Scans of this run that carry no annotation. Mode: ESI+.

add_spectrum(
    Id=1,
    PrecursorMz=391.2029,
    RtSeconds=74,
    mass_to_charge=[84.0363, 86.0889, 120.0748, 129.0964, 147.0724, 148.0567, 185.1241, 187.1424, 217.1337, 229.1556, 230.1355, 244.1292, 245.1286, 307.1666, 343.1238, 355.1845, 373.1959, 391.2035],
    abundance=[20.5, 38.4, 20.5, 17.4, 48.6, 20.7, 16.2, 21.8, 16.2, 19.8, 50.0, 100.0, 55.1, 31.4, 16.0, 52.2, 29.5, 71.4]
)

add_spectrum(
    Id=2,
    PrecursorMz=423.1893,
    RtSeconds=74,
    mass_to_charge=[84.0355, 84.0736, 86.0895, 102.0472, 120.0752, 121.0788, 136.0733, 173.0889, 201.0847, 211.1421, 223.1045, 244.1254, 246.1198, 249.1602, 250.1629, 259.1060, 277.1497, 314.1693],
    abundance=[13.8, 14.9, 22.5, 39.2, 93.0, 14.3, 35.3, 21.8, 39.6, 17.7, 100.0, 15.3, 13.0, 54.4, 11.0, 11.2, 13.1, 18.2]
)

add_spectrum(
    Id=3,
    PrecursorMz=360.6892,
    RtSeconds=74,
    mass_to_charge=[84.0353, 84.0721, 86.0889, 88.0300, 110.0635, 116.0651, 129.0984, 130.0999, 156.0726, 157.1306, 176.1163, 181.0577, 209.0911, 227.1705, 244.1347, 289.1589, 337.1508, 360.6883],
    abundance=[9.2, 13.4, 69.3, 12.6, 62.9, 100.0, 52.1, 10.5, 10.3, 13.4, 16.5, 11.1, 19.2, 12.0, 11.9, 17.3, 10.5, 91.3]
)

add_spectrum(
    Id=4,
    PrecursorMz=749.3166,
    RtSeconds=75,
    mass_to_charge=[84.0368, 102.0490, 120.0750, 121.0804, 130.0440, 147.0712, 165.0994, 186.0866, 198.0854, 199.0711, 242.0857, 259.1083, 276.1323, 328.1195, 457.1635, 474.1995, 603.2455, 749.3162],
    abundance=[16.4, 15.1, 100.0, 12.1, 14.5, 15.0, 34.7, 12.9, 11.2, 10.7, 15.0, 14.8, 40.2, 12.8, 16.5, 23.9, 19.2, 89.7]
)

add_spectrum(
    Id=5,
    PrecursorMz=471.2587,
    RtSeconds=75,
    mass_to_charge=[86.0897, 130.0456, 147.0734, 173.0877, 226.1186, 227.1011, 244.1281, 245.1297, 270.1437, 271.1474, 284.1252, 301.1538, 357.2101, 471.2591],
    abundance=[12.2, 9.3, 15.7, 5.7, 4.2, 4.1, 100.0, 8.8, 22.7, 5.6, 4.4, 19.3, 4.4, 4.9]
)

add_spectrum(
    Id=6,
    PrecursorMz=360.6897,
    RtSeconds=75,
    mass_to_charge=[84.0346, 84.0726, 86.0864, 88.0305, 110.0653, 116.0641, 117.0728, 129.0980, 136.0335, 157.1300, 166.0557, 175.1035, 176.1138, 185.1276, 199.1009, 289.1576, 303.1546, 360.6894],
    abundance=[14.8, 54.1, 35.6, 11.9, 100.0, 89.5, 13.6, 24.5, 12.3, 28.0, 19.1, 28.0, 14.0, 21.4, 15.8, 35.4, 20.4, 73.3]
)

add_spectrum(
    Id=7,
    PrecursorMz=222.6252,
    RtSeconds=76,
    mass_to_charge=[84.0368, 85.0391, 86.0875, 87.0481, 99.0026, 114.0531, 115.0806, 130.0448, 131.0491, 148.0505, 150.0291, 156.1071, 166.1168, 173.1045, 173.1250, 174.0698, 174.1285, 201.1217],
    abundance=[92.0, 19.8, 19.8, 12.3, 5.3, 9.1, 20.6, 100.0, 6.8, 6.0, 5.3, 9.1, 13.8, 9.5, 62.2, 5.7, 11.7, 16.6]
)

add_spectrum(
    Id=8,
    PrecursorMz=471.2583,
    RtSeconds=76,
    mass_to_charge=[86.0885, 147.0735, 226.1196, 244.1279, 245.1318, 270.1453, 301.1495, 325.1891],
    abundance=[16.8, 11.3, 5.4, 100.0, 14.4, 15.4, 17.8, 4.3]
)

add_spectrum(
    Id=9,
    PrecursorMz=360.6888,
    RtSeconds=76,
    mass_to_charge=[84.0379, 84.0724, 86.0885, 102.0498, 110.0651, 116.0657, 129.0961, 139.0831, 156.0672, 157.1218, 166.0579, 175.1043, 209.0864, 239.1452, 244.1252, 289.1558, 359.1867, 360.6894],
    abundance=[15.4, 22.6, 33.0, 8.1, 56.0, 75.9, 33.2, 7.5, 13.0, 7.5, 8.5, 12.5, 11.7, 10.8, 13.6, 38.6, 7.8, 100.0]
)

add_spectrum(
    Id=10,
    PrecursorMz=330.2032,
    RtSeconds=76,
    mass_to_charge=[84.0725, 86.0889, 120.0718, 128.0900, 130.0497, 132.0943, 155.0765, 171.1139, 175.1124, 183.1593, 199.1048, 201.1196, 211.1431, 229.1544, 230.1552, 286.1731, 328.1166, 330.2049],
    abundance=[17.1, 21.0, 9.8, 6.9, 10.4, 7.8, 8.8, 17.0, 6.9, 8.6, 16.8, 10.6, 8.2, 100.0, 17.5, 6.4, 7.0, 51.7]
)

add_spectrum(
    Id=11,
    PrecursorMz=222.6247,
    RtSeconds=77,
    mass_to_charge=[84.0368, 85.0400, 86.0899, 87.0499, 101.0642, 102.0492, 115.0818, 116.0829, 130.0447, 131.0481, 132.0459, 166.1227, 173.1245, 174.1250, 199.1021, 201.1195, 202.1158],
    abundance=[94.7, 20.3, 42.1, 5.5, 5.4, 5.3, 12.8, 5.1, 100.0, 8.2, 5.1, 5.7, 48.4, 5.7, 7.0, 19.4, 4.4]
)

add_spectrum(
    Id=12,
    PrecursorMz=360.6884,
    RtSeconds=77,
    mass_to_charge=[84.0357, 84.0710, 86.0879, 102.0468, 110.0637, 111.0660, 116.0638, 129.0966, 152.0774, 166.0578, 181.0603, 189.1185, 239.1477, 244.1333, 253.1267, 289.1559, 303.1541, 360.6888],
    abundance=[23.4, 32.7, 30.8, 9.5, 67.1, 12.2, 100.0, 45.9, 17.1, 11.1, 11.8, 16.8, 10.9, 14.6, 9.6, 35.4, 12.2, 86.7]
)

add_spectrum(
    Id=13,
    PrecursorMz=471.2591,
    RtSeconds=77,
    mass_to_charge=[86.0893, 102.0486, 133.0547, 147.0717, 173.0894, 209.0891, 211.1055, 215.1382, 227.1030, 244.1278, 245.1275, 270.1447, 271.1518, 301.1490, 454.2033, 454.2293, 471.2553],
    abundance=[11.5, 8.0, 7.4, 12.1, 6.3, 5.4, 4.2, 6.6, 4.3, 100.0, 9.2, 28.9, 5.8, 12.0, 4.4, 4.8, 4.5]
)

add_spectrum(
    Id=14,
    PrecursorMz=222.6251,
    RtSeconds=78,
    mass_to_charge=[84.0349, 86.0890, 87.0489, 97.0679, 104.0522, 115.0792, 116.0654, 120.0728, 130.0438, 131.0454, 136.0890, 166.1194, 173.1262, 174.1273, 183.1000, 201.1207, 211.1425, 214.1103],
    abundance=[74.6, 42.6, 11.3, 12.5, 12.9, 18.8, 17.6, 12.1, 100.0, 27.3, 27.0, 26.2, 98.8, 17.6, 14.1, 33.2, 12.5, 11.3]
)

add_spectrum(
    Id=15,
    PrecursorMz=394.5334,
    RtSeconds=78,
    mass_to_charge=[84.0362, 84.0739, 86.0895, 102.0485, 110.0652, 129.0965, 130.0435, 148.0565, 157.0945, 178.1329, 187.1049, 223.1546, 224.1587, 244.1278, 361.1990, 376.1927, 376.6932, 392.1995],
    abundance=[44.7, 12.1, 13.2, 44.7, 100.0, 23.2, 35.3, 65.8, 14.7, 26.6, 11.8, 29.3, 14.9, 16.2, 11.9, 65.2, 15.2, 11.2]
)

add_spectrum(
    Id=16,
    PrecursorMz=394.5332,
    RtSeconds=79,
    mass_to_charge=[84.0368, 84.0720, 86.0878, 102.0474, 110.0650, 129.0967, 130.0453, 138.0611, 148.0540, 178.1311, 187.1026, 223.1542, 235.0897, 240.1342, 246.1237, 251.1501, 361.2003, 376.1926],
    abundance=[75.6, 24.9, 14.4, 33.3, 100.0, 28.8, 62.8, 16.2, 59.3, 42.0, 12.9, 37.3, 18.6, 18.1, 14.4, 29.0, 12.7, 32.5]
)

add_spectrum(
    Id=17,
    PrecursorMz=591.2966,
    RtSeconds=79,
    mass_to_charge=[86.0882, 110.0640, 129.0967, 178.1299, 185.0880, 187.1043, 223.1530, 229.1165, 235.0934, 244.0948, 251.1488, 262.1028, 332.1443, 333.1494, 474.2447, 518.2692, 589.2957, 591.2972],
    abundance=[4.8, 14.9, 9.7, 9.4, 4.4, 4.4, 14.4, 5.0, 7.6, 4.4, 14.0, 5.7, 34.8, 5.3, 4.8, 4.4, 4.7, 100.0]
)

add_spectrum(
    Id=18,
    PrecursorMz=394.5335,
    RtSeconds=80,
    mass_to_charge=[84.0367, 84.0719, 86.0890, 102.0474, 110.0651, 129.0953, 130.0446, 148.0562, 178.1308, 223.1535, 235.0933, 245.1279, 251.1527, 318.6740, 361.1977, 367.1946, 376.1884, 376.6938],
    abundance=[44.0, 25.0, 17.1, 47.7, 100.0, 18.2, 58.1, 58.1, 33.1, 36.0, 9.8, 11.4, 12.4, 10.2, 10.5, 10.2, 56.4, 19.9]
)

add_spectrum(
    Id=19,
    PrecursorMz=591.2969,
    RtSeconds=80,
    mass_to_charge=[84.0738, 110.0638, 129.0960, 138.0499, 148.0555, 157.0946, 178.1292, 185.0875, 223.1537, 229.1160, 240.1323, 251.1495, 332.1467, 361.1994, 424.7145, 474.2516, 518.2688, 591.2968],
    abundance=[10.5, 31.8, 9.4, 6.0, 9.2, 6.4, 22.5, 6.2, 36.0, 5.5, 8.7, 12.9, 33.8, 7.8, 8.0, 7.7, 5.5, 100.0]
)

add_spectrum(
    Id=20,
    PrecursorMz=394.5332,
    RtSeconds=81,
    mass_to_charge=[84.0368, 84.0732, 86.0888, 102.0480, 110.0646, 129.0976, 130.0444, 139.0818, 148.0566, 157.0947, 178.1313, 223.1540, 235.0923, 245.1323, 251.1471, 361.1983, 376.1901, 376.6949],
    abundance=[85.9, 36.5, 16.7, 41.8, 100.0, 22.8, 52.1, 15.4, 71.9, 14.1, 43.5, 56.6, 18.0, 14.6, 34.8, 15.3, 34.2, 15.6]
)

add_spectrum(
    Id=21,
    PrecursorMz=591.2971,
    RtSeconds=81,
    mass_to_charge=[86.0878, 110.0653, 129.0968, 138.0515, 178.1304, 215.1361, 219.0767, 223.1535, 240.1345, 245.1120, 251.1493, 332.1461, 361.2017, 424.7152, 463.1520, 474.2523, 588.3018, 591.2947],
    abundance=[9.2, 25.1, 9.8, 14.7, 18.8, 9.5, 10.5, 34.0, 6.6, 16.8, 17.2, 32.0, 6.7, 6.3, 6.7, 10.9, 6.2, 100.0]
)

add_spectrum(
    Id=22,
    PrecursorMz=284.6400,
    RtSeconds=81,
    mass_to_charge=[86.0894, 98.0533, 102.0488, 110.0643, 116.0641, 126.0491, 127.0534, 137.0656, 143.1142, 144.0598, 155.0766, 165.0614, 166.0580, 193.0595, 226.1168, 227.1142, 251.1518, 253.1327],
    abundance=[27.7, 21.0, 8.9, 100.0, 9.2, 66.7, 9.3, 15.4, 12.6, 19.2, 9.8, 26.4, 10.1, 14.3, 13.2, 48.7, 10.4, 22.3]
)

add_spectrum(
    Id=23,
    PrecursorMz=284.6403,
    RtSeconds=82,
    mass_to_charge=[84.0341, 86.0896, 98.0521, 103.0536, 110.0648, 120.0774, 126.0488, 137.0650, 144.0608, 155.0790, 165.0613, 166.0562, 183.0726, 208.1065, 209.1050, 227.1105, 251.1527, 253.1340],
    abundance=[5.7, 22.7, 16.0, 4.7, 100.0, 5.0, 30.5, 4.6, 12.6, 8.3, 4.9, 4.7, 4.8, 4.8, 4.7, 37.0, 6.1, 13.7]
)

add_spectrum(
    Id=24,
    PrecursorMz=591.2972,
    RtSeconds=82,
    mass_to_charge=[110.0658, 129.0964, 138.0505, 155.0747, 178.1305, 187.1072, 219.0792, 223.1537, 245.1123, 251.1490, 332.1448, 333.1526, 346.1626, 376.1740, 463.1487, 474.2511, 523.2173, 591.2961],
    abundance=[27.5, 10.9, 24.5, 9.2, 16.7, 8.8, 25.5, 22.2, 58.1, 12.8, 34.4, 9.3, 8.4, 8.3, 16.3, 10.8, 8.5, 100.0]
)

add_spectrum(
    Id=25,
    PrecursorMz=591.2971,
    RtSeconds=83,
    mass_to_charge=[86.0893, 110.0650, 129.0976, 138.0501, 155.0769, 178.1307, 185.0899, 202.0520, 219.0787, 223.1530, 245.1118, 332.1464, 346.1609, 348.1249, 376.1735, 463.1525, 474.2576, 591.2958],
    abundance=[13.0, 17.0, 9.9, 44.8, 8.4, 16.5, 8.1, 11.1, 22.4, 21.0, 60.9, 26.4, 10.8, 15.8, 15.2, 21.4, 10.5, 100.0]
)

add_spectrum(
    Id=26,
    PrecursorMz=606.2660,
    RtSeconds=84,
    mass_to_charge=[84.0360, 86.0887, 102.0483, 140.0647, 197.1283, 199.0695, 203.1012, 217.0804, 231.0958, 243.1307, 245.0747, 358.1613, 376.1744, 377.1808, 475.1728, 588.2551, 603.3412, 606.2670],
    abundance=[19.3, 16.5, 18.4, 19.1, 10.7, 19.9, 55.7, 75.8, 28.0, 10.8, 57.2, 13.1, 69.8, 19.2, 59.2, 16.5, 25.2, 100.0]
)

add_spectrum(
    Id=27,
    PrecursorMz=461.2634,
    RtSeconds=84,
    mass_to_charge=[84.0367, 84.0718, 86.0886, 87.0916, 101.0629, 129.0974, 187.1411, 199.1793, 203.1004, 217.0786, 227.1753, 228.1772, 229.1167, 229.1516, 235.0905, 245.1125, 246.1178, 342.1996],
    abundance=[7.2, 7.4, 100.0, 7.1, 6.7, 12.2, 6.7, 76.7, 9.2, 9.8, 32.5, 6.6, 9.2, 7.5, 26.9, 57.1, 5.6, 11.7]
)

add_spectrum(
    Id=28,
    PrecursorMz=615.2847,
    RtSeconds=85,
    mass_to_charge=[84.0732, 129.0971, 139.0815, 177.0979, 181.0943, 195.1091, 205.0921, 209.0906, 222.1207, 240.1328, 247.1101, 248.1122, 286.1384, 351.1666, 369.1790, 376.1570, 466.2322, 615.2846],
    abundance=[4.8, 27.2, 3.3, 2.8, 6.0, 2.8, 3.2, 4.4, 8.8, 7.8, 55.8, 7.3, 5.3, 4.0, 10.6, 5.8, 2.5, 100.0]
)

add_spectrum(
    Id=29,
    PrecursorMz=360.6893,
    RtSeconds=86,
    mass_to_charge=[83.0526, 84.0368, 84.0724, 86.0893, 93.0380, 110.0646, 116.0650, 117.0677, 129.0971, 166.0581, 176.1146, 226.1180, 235.1192, 251.1496, 289.1583, 303.1520, 312.1608, 360.6897],
    abundance=[6.4, 13.6, 40.2, 17.4, 7.7, 83.0, 100.0, 9.3, 37.7, 9.1, 8.9, 8.5, 8.3, 8.9, 34.2, 8.9, 9.6, 83.8]
)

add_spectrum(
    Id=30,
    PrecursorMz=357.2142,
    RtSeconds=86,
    mass_to_charge=[84.0364, 84.0727, 86.0890, 110.0653, 115.0803, 116.0654, 129.0966, 176.1133, 197.1249, 198.1228, 226.1160, 242.1479, 243.1345, 260.1566, 289.1605, 303.1547, 340.1886, 357.2139],
    abundance=[32.8, 38.5, 15.3, 70.2, 30.7, 73.9, 40.8, 17.3, 21.3, 30.7, 100.0, 29.1, 25.3, 21.1, 15.2, 23.5, 19.4, 70.3]
)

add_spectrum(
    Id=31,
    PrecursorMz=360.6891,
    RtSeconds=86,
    mass_to_charge=[84.0358, 84.0732, 86.0892, 93.0386, 110.0647, 111.0671, 116.0643, 129.0972, 156.0706, 176.1165, 181.0579, 226.1174, 235.1183, 253.1298, 289.1589, 303.1571, 336.1300, 360.6897],
    abundance=[9.9, 27.0, 10.3, 5.7, 68.9, 4.7, 100.0, 33.3, 5.2, 10.9, 5.9, 11.2, 10.2, 4.9, 32.2, 12.3, 5.4, 87.7]
)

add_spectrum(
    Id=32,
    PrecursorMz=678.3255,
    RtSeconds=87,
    mass_to_charge=[130.0459, 147.0734, 189.0748, 190.0578, 193.0709, 217.0704, 218.0558, 235.0810, 236.0829, 244.1284, 294.1188, 304.1045, 305.1066, 322.1148, 407.2058, 417.1897, 435.2007, 678.3246],
    abundance=[5.4, 8.4, 9.8, 28.1, 7.1, 12.5, 5.5, 74.1, 8.3, 30.1, 8.9, 44.1, 6.1, 29.5, 7.0, 6.4, 22.4, 100.0]
)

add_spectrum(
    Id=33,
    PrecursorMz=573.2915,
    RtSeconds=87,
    mass_to_charge=[86.0885, 197.1275, 199.1046, 215.1408, 217.0813, 227.1007, 228.1050, 228.1316, 234.1056, 329.1813, 331.1576, 340.1898, 341.1917, 347.1961, 454.2318, 455.2336, 556.2664, 573.2916],
    abundance=[11.0, 5.3, 52.2, 7.3, 8.7, 46.4, 6.1, 5.0, 4.6, 5.6, 4.7, 25.5, 6.4, 9.2, 15.0, 7.2, 5.5, 100.0]
)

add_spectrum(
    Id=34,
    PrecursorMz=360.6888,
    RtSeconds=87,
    mass_to_charge=[83.0513, 84.0370, 84.0731, 86.0895, 88.0319, 110.0649, 116.0647, 129.0970, 156.0740, 176.1154, 181.0585, 226.1136, 235.1180, 239.1420, 289.1584, 303.1555, 312.1637, 360.6880],
    abundance=[7.2, 12.9, 28.3, 11.2, 6.3, 57.7, 100.0, 35.2, 6.9, 12.6, 6.1, 8.8, 7.8, 7.2, 33.8, 13.5, 5.9, 80.0]
)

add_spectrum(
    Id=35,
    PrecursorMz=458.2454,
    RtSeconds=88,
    mass_to_charge=[84.0355, 84.0729, 86.0885, 129.0605, 129.0975, 131.1119, 203.1003, 204.1037, 215.1373, 217.1162, 218.1208, 239.1508, 240.1316, 242.1471, 244.1274, 245.1118, 356.1902, 458.2482],
    abundance=[6.3, 22.6, 58.9, 7.8, 25.0, 11.4, 100.0, 9.9, 15.2, 80.2, 11.0, 5.7, 9.3, 8.5, 10.2, 6.9, 8.3, 5.7]
)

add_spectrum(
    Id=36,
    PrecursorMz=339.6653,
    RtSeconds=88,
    mass_to_charge=[84.0356, 86.0873, 110.0632, 130.0471, 147.0719, 165.0698, 189.0732, 190.0591, 217.0700, 227.1007, 235.0810, 236.0835, 244.1292, 294.1216, 304.1053, 305.1082, 322.1147, 323.1166],
    abundance=[12.9, 17.2, 7.1, 15.2, 35.8, 10.1, 21.6, 42.9, 25.5, 21.9, 100.0, 12.7, 41.4, 19.2, 64.3, 6.8, 64.7, 9.6]
)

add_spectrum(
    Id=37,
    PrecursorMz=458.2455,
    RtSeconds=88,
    mass_to_charge=[84.0361, 84.0727, 86.0884, 102.0480, 129.0976, 203.1003, 204.1043, 215.1355, 217.1165, 218.1200, 242.1484, 243.1334, 244.1281, 343.2000, 356.1888],
    abundance=[4.2, 8.7, 30.4, 6.0, 9.0, 51.7, 4.9, 11.1, 100.0, 10.2, 6.5, 6.0, 8.8, 4.7, 6.1]
)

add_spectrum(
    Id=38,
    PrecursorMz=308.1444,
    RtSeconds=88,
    mass_to_charge=[84.0366, 84.0720, 86.0874, 104.0491, 116.0634, 129.0970, 150.0523, 177.1023, 179.1163, 181.0936, 205.0954, 209.0871, 211.1153, 222.1211, 227.0979, 240.1364, 275.1391, 284.1408],
    abundance=[52.4, 78.0, 20.4, 24.2, 19.9, 100.0, 30.3, 16.6, 19.4, 24.2, 31.8, 16.6, 37.0, 68.0, 18.5, 58.8, 15.2, 52.6]
)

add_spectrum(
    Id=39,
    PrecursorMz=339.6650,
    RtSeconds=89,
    mass_to_charge=[86.0877, 110.0649, 115.0815, 130.0432, 147.0717, 150.0124, 165.0739, 189.0757, 190.0585, 193.0702, 217.0694, 227.1030, 235.0809, 236.0833, 244.1287, 304.1041, 322.1154, 323.1173],
    abundance=[18.7, 19.7, 12.5, 13.9, 46.3, 7.7, 21.1, 21.7, 50.6, 9.1, 14.7, 21.0, 100.0, 8.8, 29.7, 63.2, 61.6, 11.6]
)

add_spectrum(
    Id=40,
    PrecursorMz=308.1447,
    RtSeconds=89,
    mass_to_charge=[84.0369, 84.0722, 86.0905, 102.0501, 104.0460, 116.0719, 129.0972, 133.0280, 139.0824, 150.0536, 181.0937, 209.0874, 211.1131, 222.1230, 240.1308, 241.1250, 276.1387, 284.1438],
    abundance=[26.2, 39.3, 16.8, 12.1, 36.0, 10.7, 100.0, 10.4, 14.1, 25.8, 11.6, 11.3, 12.7, 17.5, 18.0, 9.2, 11.0, 42.8]
)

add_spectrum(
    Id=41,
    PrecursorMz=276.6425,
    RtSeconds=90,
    mass_to_charge=[82.0564, 84.0355, 86.0887, 101.0641, 110.0643, 111.0666, 116.0645, 128.0623, 139.0810, 167.0774, 185.0896, 209.1159, 212.1206, 213.0832, 218.1175, 223.1165, 227.1132, 232.1190],
    abundance=[16.0, 24.2, 14.1, 8.7, 100.0, 13.8, 9.6, 8.7, 7.4, 12.6, 9.8, 16.0, 40.9, 9.0, 20.1, 7.8, 31.3, 10.0]
)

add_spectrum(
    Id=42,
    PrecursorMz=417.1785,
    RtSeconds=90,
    mass_to_charge=[86.0874, 125.0663, 132.0754, 159.0887, 169.1315, 183.1462, 197.1271, 211.1417, 219.1323, 256.1437, 284.1380, 303.0982, 310.2103, 316.1863, 317.1917, 320.1245, 415.2564, 417.1805],
    abundance=[16.0, 23.0, 13.3, 28.7, 18.6, 25.3, 50.6, 32.7, 12.5, 50.2, 49.4, 24.8, 20.6, 84.7, 20.4, 47.2, 100.0, 62.1]
)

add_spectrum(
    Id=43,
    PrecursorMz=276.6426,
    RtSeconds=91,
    mass_to_charge=[82.0564, 84.0362, 86.0882, 102.0488, 110.0649, 116.0623, 128.0653, 139.0810, 156.0723, 167.0757, 185.0894, 209.1119, 212.1195, 218.1189, 223.1107, 227.1120, 232.1208, 268.1385],
    abundance=[10.1, 12.6, 18.2, 7.3, 100.0, 5.4, 9.5, 9.1, 5.4, 8.5, 10.7, 10.2, 39.8, 7.5, 6.5, 12.0, 7.6, 7.5]
)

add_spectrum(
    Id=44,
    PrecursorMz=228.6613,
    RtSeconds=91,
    mass_to_charge=[84.0346, 84.0721, 85.0746, 86.0891, 101.1004, 110.0698, 114.0809, 116.0648, 117.0696, 127.0695, 129.0970, 157.1307, 158.0076, 183.1461, 186.1043, 197.1608, 209.7513, 210.0611],
    abundance=[8.3, 52.6, 6.6, 49.7, 5.4, 7.2, 5.3, 100.0, 6.6, 4.7, 48.2, 19.2, 4.4, 10.4, 5.6, 9.9, 4.7, 4.1]
)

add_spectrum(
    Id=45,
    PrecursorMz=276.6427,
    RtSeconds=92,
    mass_to_charge=[82.0582, 83.0573, 86.0896, 102.0491, 110.0643, 116.0665, 156.0750, 167.0742, 169.1293, 209.1068, 212.1174, 213.0857, 214.0900, 227.1138, 228.1217, 232.1178, 266.1223, 268.1432],
    abundance=[13.9, 7.2, 11.0, 11.4, 100.0, 9.0, 12.9, 21.7, 9.4, 12.9, 30.4, 11.6, 7.2, 28.9, 7.2, 10.9, 8.1, 12.6]
)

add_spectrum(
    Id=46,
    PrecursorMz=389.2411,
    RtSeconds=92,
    mass_to_charge=[84.0356, 84.0725, 86.0882, 120.0593, 129.0970, 130.0449, 157.0949, 171.1089, 199.1050, 217.1178, 219.1339, 225.1572, 229.1548, 244.1268, 270.1816, 276.1539, 380.1962, 389.2429],
    abundance=[16.6, 64.0, 100.0, 40.1, 87.2, 16.7, 16.2, 45.7, 20.3, 25.1, 31.4, 18.9, 55.0, 65.0, 99.1, 31.8, 18.9, 22.3]
)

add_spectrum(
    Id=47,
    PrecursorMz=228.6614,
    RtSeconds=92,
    mass_to_charge=[84.0728, 85.0784, 86.0889, 101.1031, 116.0639, 117.0732, 123.0931, 129.0944, 130.1013, 138.1228, 138.1393, 157.1259, 181.0959, 183.1439, 197.1625, 200.1738, 211.1432, 227.0887],
    abundance=[65.0, 6.0, 30.2, 22.5, 100.0, 7.2, 5.7, 54.6, 8.5, 11.3, 5.5, 14.2, 14.6, 13.2, 24.6, 11.5, 6.0, 5.7]
)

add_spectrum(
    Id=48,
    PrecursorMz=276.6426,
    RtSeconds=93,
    mass_to_charge=[82.0575, 83.0532, 84.0336, 86.0892, 110.0633, 116.0631, 120.0750, 128.0663, 156.0719, 185.0930, 188.1020, 195.0744, 212.1207, 213.0844, 218.1173, 223.1126, 227.1068, 231.1148],
    abundance=[19.7, 9.4, 11.7, 7.6, 100.0, 9.0, 10.3, 9.2, 12.2, 8.0, 9.6, 11.9, 33.2, 9.8, 12.8, 8.3, 18.3, 8.5]
)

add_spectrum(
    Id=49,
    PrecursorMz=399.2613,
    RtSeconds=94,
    mass_to_charge=[86.0883, 185.1621, 187.1048, 188.1067, 213.1573, 217.1123, 229.1535],
    abundance=[14.3, 11.0, 100.0, 7.3, 6.1, 4.8, 4.0]
)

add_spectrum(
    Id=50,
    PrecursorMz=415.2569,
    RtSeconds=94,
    mass_to_charge=[84.0728, 86.0880, 148.0541, 159.0878, 169.1285, 183.1466, 184.1505, 197.1255, 198.1328, 211.1430, 215.1258, 219.1303, 229.1540, 244.1291, 310.2127, 316.1877, 317.1934, 415.2554],
    abundance=[7.9, 33.9, 10.4, 10.3, 27.3, 13.9, 10.5, 52.4, 8.1, 24.3, 9.1, 17.3, 56.6, 26.0, 21.6, 100.0, 11.0, 99.6]
)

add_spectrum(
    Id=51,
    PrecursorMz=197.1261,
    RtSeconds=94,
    mass_to_charge=[81.0640, 84.0714, 98.0546, 100.0666, 120.0711, 124.1066, 126.0715, 134.0870, 137.0651, 139.1006, 141.1335, 154.0685, 169.1289, 170.1307, 171.1315, 179.0785, 182.0639, 197.1263],
    abundance=[1.1, 1.9, 2.3, 1.8, 1.1, 4.1, 1.3, 0.7, 1.3, 1.0, 3.0, 14.0, 9.1, 1.8, 0.7, 1.5, 0.9, 100.0]
)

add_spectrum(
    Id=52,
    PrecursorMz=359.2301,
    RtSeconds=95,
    mass_to_charge=[84.0367, 84.0728, 86.0891, 110.0651, 116.0645, 129.0965, 156.0723, 157.0927, 166.0580, 171.1087, 176.1138, 187.1055, 189.1213, 227.1018, 253.1282, 270.1816, 289.1589, 303.1551],
    abundance=[10.8, 25.7, 22.9, 55.6, 100.0, 40.8, 9.0, 7.1, 6.1, 9.2, 9.4, 6.5, 8.5, 8.2, 8.0, 6.1, 32.8, 12.1]
)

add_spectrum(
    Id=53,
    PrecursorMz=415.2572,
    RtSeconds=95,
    mass_to_charge=[86.0883, 102.0490, 148.0560, 156.0708, 159.0708, 169.1333, 183.1477, 187.1042, 197.1267, 200.1333, 211.1431, 214.1249, 215.1300, 229.1521, 298.1732, 310.2116, 316.1852, 415.2561],
    abundance=[40.9, 11.7, 13.6, 13.3, 11.2, 12.6, 30.3, 16.7, 45.6, 11.6, 24.4, 11.6, 10.6, 61.7, 15.4, 13.3, 100.0, 87.4]
)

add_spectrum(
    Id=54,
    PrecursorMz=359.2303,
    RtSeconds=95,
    mass_to_charge=[84.0363, 84.0727, 86.0888, 110.0644, 116.0645, 129.0959, 157.0925, 171.1093, 176.1152, 181.0557, 189.1214, 229.1506, 239.1422, 246.1443, 251.1461, 270.1833, 289.1581, 303.1556],
    abundance=[9.9, 25.6, 32.7, 53.7, 100.0, 31.0, 11.0, 17.4, 10.9, 8.2, 16.4, 7.9, 7.4, 8.7, 7.6, 13.6, 28.9, 12.6]
)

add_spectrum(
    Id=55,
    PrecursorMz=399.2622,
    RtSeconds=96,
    mass_to_charge=[86.0886, 185.1621, 187.1054, 213.1537, 229.1523],
    abundance=[15.9, 10.9, 100.0, 7.2, 8.3]
)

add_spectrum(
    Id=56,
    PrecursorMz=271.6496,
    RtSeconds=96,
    mass_to_charge=[84.0364, 86.0880, 101.0663, 113.0645, 115.0812, 130.0435, 140.0775, 141.0619, 143.1145, 146.0695, 147.0695, 158.0887, 168.0711, 186.0833, 227.1064, 236.1382, 244.1272, 254.1476],
    abundance=[87.8, 100.0, 17.0, 9.8, 21.2, 47.0, 8.9, 27.4, 12.0, 8.9, 20.7, 25.6, 29.6, 62.2, 10.2, 12.9, 11.7, 8.8]
)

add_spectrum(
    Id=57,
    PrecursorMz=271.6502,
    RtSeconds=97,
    mass_to_charge=[84.0360, 86.0884, 101.0698, 113.0643, 115.0828, 130.0451, 140.0759, 141.0606, 142.0641, 147.0695, 158.0886, 168.0716, 169.0580, 186.0841, 227.1002, 236.1379, 244.1284, 254.1499],
    abundance=[100.0, 84.2, 12.5, 13.3, 13.6, 53.0, 25.8, 56.0, 17.3, 14.9, 22.9, 22.2, 27.2, 48.5, 32.5, 17.1, 17.4, 10.9]
)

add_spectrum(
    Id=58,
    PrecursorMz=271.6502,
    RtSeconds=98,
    mass_to_charge=[84.0359, 86.0887, 101.0635, 102.0460, 113.0700, 129.0646, 130.0441, 140.0773, 141.0616, 147.0736, 158.0876, 168.0721, 169.0600, 186.0849, 227.1034, 236.1354, 244.1265, 254.1490],
    abundance=[78.6, 100.0, 21.4, 11.1, 8.8, 11.2, 68.5, 16.6, 24.5, 17.3, 22.2, 27.2, 16.7, 75.7, 18.4, 15.0, 23.7, 14.2]
)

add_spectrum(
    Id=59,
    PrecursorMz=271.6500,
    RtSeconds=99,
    mass_to_charge=[84.0362, 86.0882, 101.0632, 113.0636, 129.0587, 130.0442, 140.0781, 141.0612, 147.0692, 158.0868, 168.0735, 169.0578, 185.1235, 186.0858, 236.1391, 244.1233, 251.1422, 254.1639],
    abundance=[86.7, 62.9, 43.5, 32.2, 13.0, 71.0, 42.0, 71.3, 22.6, 30.4, 59.7, 19.1, 12.2, 100.0, 57.7, 20.9, 20.3, 23.8]
)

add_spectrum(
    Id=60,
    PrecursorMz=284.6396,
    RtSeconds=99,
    mass_to_charge=[84.0359, 86.0879, 98.0536, 110.0646, 116.0650, 126.0499, 137.0667, 138.0646, 143.1109, 144.0568, 165.0591, 166.0574, 192.0344, 209.0898, 223.1544, 227.1142, 244.1286, 253.1414],
    abundance=[10.8, 21.5, 44.2, 100.0, 40.5, 49.4, 33.2, 18.5, 29.1, 9.6, 9.2, 14.0, 10.1, 11.9, 11.4, 27.9, 12.1, 13.5]
)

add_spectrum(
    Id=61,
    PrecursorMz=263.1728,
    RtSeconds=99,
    mass_to_charge=[84.0732, 86.0888, 103.0513, 116.0652, 120.0761, 121.0737, 129.0954, 130.0439, 134.0334, 141.0629, 157.1297, 176.0172, 226.1531, 231.0736, 244.1637, 245.0891, 251.0694, 251.1544],
    abundance=[9.2, 100.0, 15.4, 33.9, 79.4, 11.9, 14.4, 10.9, 8.6, 10.9, 78.2, 9.0, 24.2, 14.8, 53.2, 15.4, 11.9, 11.5]
)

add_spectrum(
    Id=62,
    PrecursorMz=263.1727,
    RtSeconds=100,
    mass_to_charge=[84.0374, 84.0729, 86.0884, 87.0921, 116.0641, 120.0757, 129.0971, 130.0786, 147.1089, 157.1304, 167.1145, 171.1051, 199.0852, 231.0691, 244.1647, 245.0877, 245.1713, 261.1270],
    abundance=[10.7, 9.1, 66.7, 10.9, 45.4, 100.0, 13.1, 23.6, 16.1, 68.0, 16.1, 13.6, 9.1, 8.8, 42.6, 11.3, 9.8, 10.0]
)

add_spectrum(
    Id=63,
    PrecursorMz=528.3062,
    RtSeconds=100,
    mass_to_charge=[86.0881, 120.0730, 171.1073, 183.1470, 199.1066, 211.1419, 217.1164, 218.1217, 244.1249, 257.1143, 312.1922, 313.1942, 318.1659, 319.1669, 341.2181, 365.2140, 510.2927, 528.3067],
    abundance=[18.1, 6.1, 5.0, 69.2, 7.3, 34.1, 99.9, 8.6, 19.1, 5.3, 73.0, 10.9, 58.8, 11.7, 16.3, 8.1, 8.7, 100.0]
)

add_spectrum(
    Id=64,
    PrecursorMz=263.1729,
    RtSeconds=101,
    mass_to_charge=[84.0734, 86.0633, 86.0895, 104.0466, 116.0646, 117.0694, 120.0756, 129.0974, 130.0858, 131.0826, 147.1060, 157.1284, 158.0055, 171.1044, 185.1225, 213.1208, 244.1642, 245.1698],
    abundance=[24.2, 12.5, 65.7, 13.8, 51.2, 9.9, 100.0, 16.4, 11.4, 10.9, 10.1, 85.7, 10.7, 15.3, 10.1, 10.1, 70.7, 13.0]
)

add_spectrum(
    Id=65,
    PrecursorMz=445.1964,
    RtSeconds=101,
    mass_to_charge=[84.0361, 84.0723, 102.0472, 104.0459, 116.0649, 130.0459, 130.0817, 142.0827, 147.0707, 175.1042, 185.0908, 211.1420, 247.1086, 258.1100, 316.1337, 330.1653, 360.6857, 443.2518],
    abundance=[39.4, 15.9, 56.6, 44.6, 40.3, 44.2, 38.5, 21.1, 100.0, 19.2, 37.7, 18.2, 41.6, 27.4, 34.5, 22.0, 17.7, 20.5]
)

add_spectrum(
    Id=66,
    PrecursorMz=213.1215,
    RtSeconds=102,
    mass_to_charge=[86.0900, 102.9656, 110.0629, 116.0622, 117.0508, 128.0666, 130.0469, 139.1296, 140.1357, 144.0647, 154.0656, 156.0714, 164.0689, 171.0349, 191.1072, 198.1203, 207.0515, 213.1195],
    abundance=[9.0, 4.6, 7.1, 8.8, 6.1, 5.1, 10.5, 4.4, 6.1, 10.2, 4.4, 5.9, 4.9, 5.4, 9.8, 5.9, 9.8, 100.0]
)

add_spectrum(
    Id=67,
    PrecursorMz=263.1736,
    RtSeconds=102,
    mass_to_charge=[84.0376, 84.0734, 86.0892, 87.0925, 116.0649, 120.0736, 121.0721, 129.0972, 147.1070, 148.1048, 157.1295, 158.1343, 171.1093, 190.0756, 211.1424, 244.1645, 245.1268, 251.0813],
    abundance=[9.6, 21.5, 100.0, 14.5, 61.1, 71.1, 15.5, 19.1, 17.5, 10.4, 60.2, 14.3, 11.2, 12.0, 18.3, 48.8, 9.6, 11.2]
)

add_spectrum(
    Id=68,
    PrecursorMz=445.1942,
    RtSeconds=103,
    mass_to_charge=[84.0372, 86.0890, 102.0486, 104.0458, 116.0633, 130.0436, 130.0809, 142.0819, 147.0719, 169.1305, 185.0891, 203.1000, 241.0821, 247.1117, 316.1319, 330.1647, 331.1710, 443.2495],
    abundance=[25.6, 41.2, 59.9, 31.5, 34.0, 49.5, 23.7, 19.6, 100.0, 27.7, 34.8, 19.6, 20.5, 27.5, 35.0, 54.5, 21.0, 40.4]
)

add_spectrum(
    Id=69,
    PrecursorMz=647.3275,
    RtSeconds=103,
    mass_to_charge=[86.0890, 143.1134, 173.0863, 201.0847, 215.1365, 217.0806, 235.0888, 243.1329, 244.1347, 314.1730, 334.1614, 385.2467, 405.2035, 413.2400, 414.2401, 542.2869, 543.2911, 647.3309],
    abundance=[44.0, 19.9, 21.6, 20.7, 65.1, 19.1, 13.3, 100.0, 24.3, 60.9, 11.3, 23.8, 14.8, 51.9, 21.1, 39.8, 13.3, 58.7]
)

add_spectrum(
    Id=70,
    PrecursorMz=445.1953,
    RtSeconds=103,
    mass_to_charge=[84.0365, 86.0891, 102.0478, 104.0459, 116.0670, 130.0442, 130.0797, 147.0719, 173.0869, 203.0991, 211.1419, 229.1531, 241.0806, 244.1273, 247.1099, 258.1065, 330.1664, 443.2543],
    abundance=[56.7, 32.3, 49.0, 45.8, 25.9, 38.4, 18.7, 100.0, 12.2, 16.4, 13.8, 15.8, 20.2, 12.2, 13.6, 31.9, 31.5, 25.1]
)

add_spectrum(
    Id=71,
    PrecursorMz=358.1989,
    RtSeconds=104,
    mass_to_charge=[84.0358, 84.0724, 86.0877, 110.0651, 116.0644, 129.0974, 176.1141, 189.1206, 193.0581, 197.1282, 199.1037, 227.1014, 234.1178, 243.1325, 261.1434, 289.1564, 303.1545, 358.2002],
    abundance=[27.2, 42.9, 21.6, 95.8, 100.0, 65.9, 10.2, 9.4, 14.8, 11.5, 28.7, 50.0, 10.2, 20.5, 14.0, 28.6, 17.6, 50.6]
)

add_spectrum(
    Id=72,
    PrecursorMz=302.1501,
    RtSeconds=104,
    mass_to_charge=[84.0367, 84.0734, 86.0884, 110.0670, 115.0476, 116.0658, 125.0646, 129.0981, 130.0572, 146.0570, 157.1326, 181.1284, 185.1251, 188.0673, 189.0729, 205.0987, 206.0982, 302.1523],
    abundance=[7.2, 13.3, 34.2, 7.6, 7.2, 41.6, 13.1, 11.4, 8.7, 7.0, 13.7, 9.3, 11.2, 23.5, 12.3, 25.4, 27.0, 100.0]
)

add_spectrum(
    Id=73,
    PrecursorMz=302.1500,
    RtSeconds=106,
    mass_to_charge=[84.0348, 86.0894, 116.0649, 132.0971, 143.0615, 146.0566, 157.1242, 159.0836, 185.1274, 188.0656, 192.0812, 203.0999, 205.0950, 206.0983, 231.0924, 244.0872, 256.1477, 302.1521],
    abundance=[10.9, 31.8, 31.5, 4.8, 3.9, 11.2, 10.5, 4.0, 10.0, 20.1, 7.2, 6.0, 19.3, 4.4, 6.6, 4.7, 3.8, 100.0]
)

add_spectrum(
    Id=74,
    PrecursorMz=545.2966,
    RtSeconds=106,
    mass_to_charge=[86.0887, 130.0450, 147.0721, 244.1279, 245.1293, 345.1789, 357.2158, 545.2940],
    abundance=[14.2, 5.1, 7.8, 100.0, 8.5, 10.4, 5.8, 4.8]
)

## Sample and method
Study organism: Homo sapiens
Mass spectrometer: maXis
Study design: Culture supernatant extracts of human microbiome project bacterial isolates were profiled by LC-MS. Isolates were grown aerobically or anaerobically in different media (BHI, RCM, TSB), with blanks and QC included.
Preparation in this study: Culture supernatant cleaned by Oasis HLB SPE (wash 5% methanol, elute 100% methanol); reverse phase C18 LC-MS, positive ESI, maXis Impact HD.
Setting: aerobic
Strain: Enterococcus faecalis R712
Medium: tryptic soy broth
Method: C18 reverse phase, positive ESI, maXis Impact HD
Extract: SPE, 100% methanol elution
Material: culture supernatant
Title: HMP cultures full set
